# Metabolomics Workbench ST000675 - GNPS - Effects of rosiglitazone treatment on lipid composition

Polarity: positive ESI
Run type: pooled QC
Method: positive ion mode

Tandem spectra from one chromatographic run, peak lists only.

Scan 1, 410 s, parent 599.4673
59.0640 (7), 309.2772 (33), 310.2781 (2), 353.3191 (1), 599.4715 (100)

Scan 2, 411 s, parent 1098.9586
560.5012 (100), 561.4518 (16), 576.5740 (12), 577.5753 (20), 594.5847 (6), 901.6821 (6), 919.7097 (6), 1063.7356 (40), 1081.7446 (79), 1098.9694 (37)

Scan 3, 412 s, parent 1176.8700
309.2800 (7), 562.4550 (1), 611.4734 (1), 621.3060 (3), 637.4800 (14), 638.3368 (1), 638.4822 (18), 1173.0974 (1), 1176.8730 (100)

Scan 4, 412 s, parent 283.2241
69.0680 (21), 96.9511 (25), 114.9616 (100), 162.9925 (21)

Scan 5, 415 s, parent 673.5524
59.0633 (21), 311.2824 (5), 381.2982 (12), 383.3100 (6), 496.4421 (13), 522.4568 (6), 588.4648 (8), 638.5197 (10), 665.0061 (5), 673.5451 (100)

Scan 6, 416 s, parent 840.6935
184.0715 (9), 467.3727 (27), 507.3676 (50), 509.3926 (9), 591.4940 (35), 655.5657 (100), 763.6130 (18), 780.6250 (8), 805.6191 (12), 805.6441 (19)

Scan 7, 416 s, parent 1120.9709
285.2440 (17), 311.2578 (26), 337.2766 (12), 339.2887 (10), 521.4562 (42), 547.4713 (58), 556.4896 (16), 565.4788 (10), 582.5078 (100), 1120.9689 (18)

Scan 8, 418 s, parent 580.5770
59.0636 (22), 59.0696 (17), 215.1771 (29), 233.1898 (37), 285.2423 (14), 313.2742 (100), 517.4583 (56), 545.4580 (76), 563.4677 (28), 563.4893 (18)

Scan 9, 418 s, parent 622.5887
275.2018 (28), 325.2393 (29), 326.2764 (22), 339.2672 (21), 379.2874 (100), 435.3443 (24), 545.4571 (42), 587.4928 (83), 605.4865 (69), 622.5930 (52)

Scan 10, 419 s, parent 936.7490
589.4887 (8), 611.4689 (5), 645.4741 (5), 767.6170 (6), 849.6995 (4), 865.6869 (5), 867.7104 (19), 883.7087 (11), 901.7131 (8), 936.7484 (100)

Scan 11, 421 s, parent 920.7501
589.4850 (19), 611.4722 (17), 629.4767 (21), 753.6060 (16), 767.6167 (18), 849.6984 (27), 860.5646 (21), 867.7087 (100), 885.7171 (63), 920.7509 (89)

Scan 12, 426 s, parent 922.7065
575.5031 (21), 589.4828 (12), 591.4969 (11), 607.4938 (10), 613.4833 (19), 631.4939 (26), 755.6148 (10), 851.7125 (23), 869.7209 (100), 887.7327 (47)

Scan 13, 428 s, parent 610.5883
59.0635 (6), 311.2612 (10), 312.2625 (21), 313.2672 (12), 337.2751 (12), 338.2766 (21), 339.2816 (15), 575.4953 (100), 593.5045 (22), 610.5874 (16)

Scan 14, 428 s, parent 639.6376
88.1136 (41), 264.2666 (12), 510.1931 (17), 516.5127 (7), 534.5051 (37), 552.5455 (18), 622.3085 (33), 622.3433 (11), 622.4102 (19), 639.6406 (100)

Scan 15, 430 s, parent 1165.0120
574.5188 (100), 613.4826 (76), 1165.0103 (51)

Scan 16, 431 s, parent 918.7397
277.2182 (7), 573.4871 (7), 589.4797 (25), 603.4564 (8), 605.4797 (10), 627.4620 (37), 865.6923 (28), 883.7004 (79), 901.7018 (7), 918.7325 (100)

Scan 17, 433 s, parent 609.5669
261.2229 (5), 262.2245 (5), 313.2754 (27), 314.2792 (29), 335.2605 (18), 336.2631 (29), 337.2752 (6), 338.2787 (7), 574.4937 (100), 592.5042 (34)

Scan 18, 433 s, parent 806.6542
227.1270 (7), 489.3562 (6), 493.3907 (9), 507.3707 (31), 509.3816 (28), 533.3867 (7), 601.5222 (17), 771.6111 (33), 789.6193 (16), 806.6454 (100)

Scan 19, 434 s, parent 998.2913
281.0517 (7), 341.0253 (4), 355.0707 (20), 371.1036 (18), 429.0902 (17), 445.1206 (14), 503.1061 (8), 519.1331 (5), 963.2485 (9), 998.2813 (100)

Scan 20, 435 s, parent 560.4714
285.2422 (16), 286.2458 (28), 287.2483 (19), 313.2742 (14), 314.2769 (28), 315.2807 (23), 523.4659 (2), 524.4744 (5), 525.4799 (100), 543.4939 (7)

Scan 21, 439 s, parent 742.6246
157.0850 (4), 213.1116 (17), 313.2715 (3), 365.3083 (5), 469.3513 (100), 497.3846 (5), 551.5021 (47), 601.5194 (4), 627.5349 (4), 707.5792 (45)

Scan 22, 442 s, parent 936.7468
575.5024 (5), 589.4793 (6), 591.4974 (14), 605.4800 (12), 629.4771 (13), 645.4743 (8), 867.7096 (6), 885.7050 (5), 901.7056 (6), 936.7495 (100)

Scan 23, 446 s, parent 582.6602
59.0632 (10), 285.2444 (24), 311.2583 (47), 337.2682 (9), 337.2888 (10), 339.2926 (10), 547.4760 (100), 549.4875 (26), 565.4929 (9), 580.6171 (6)

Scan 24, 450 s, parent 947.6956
616.5048 (12), 618.5174 (15), 629.4780 (21), 630.4795 (36), 632.4968 (13), 876.7220 (12), 878.7204 (11), 894.7288 (20), 912.7363 (85), 947.6942 (100)

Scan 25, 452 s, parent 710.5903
437.3360 (16), 496.2766 (19), 497.2793 (23), 521.4561 (34), 549.4878 (21), 553.3413 (14), 609.4025 (32), 665.4604 (74), 693.5502 (19), 710.5867 (100)

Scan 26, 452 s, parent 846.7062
283.2615 (6), 309.2802 (6), 491.3772 (3), 547.3976 (6), 549.4188 (6), 601.5220 (4), 661.6140 (100), 811.6567 (5), 828.6831 (5), 829.6649 (4)

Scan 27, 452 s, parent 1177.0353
311.2608 (3), 313.2738 (19), 337.2731 (16), 549.4876 (25), 567.5063 (3), 575.5028 (32), 584.5321 (15), 593.5168 (6), 610.5441 (100), 1177.0259 (7)

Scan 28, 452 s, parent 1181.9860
589.4830 (32), 614.5612 (3), 615.4954 (100), 1181.9762 (16)

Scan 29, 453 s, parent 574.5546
262.2535 (61), 299.2549 (15), 300.2607 (26), 301.2602 (10), 313.2740 (15), 314.2766 (19), 315.2840 (18), 328.2946 (11), 539.4917 (100), 574.5515 (95)

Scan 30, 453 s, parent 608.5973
327.0797 (11), 383.1418 (11), 439.1930 (10), 440.2094 (24), 495.2629 (22), 496.2694 (92), 551.3307 (12), 552.3329 (100), 573.4706 (9), 573.4951 (22)
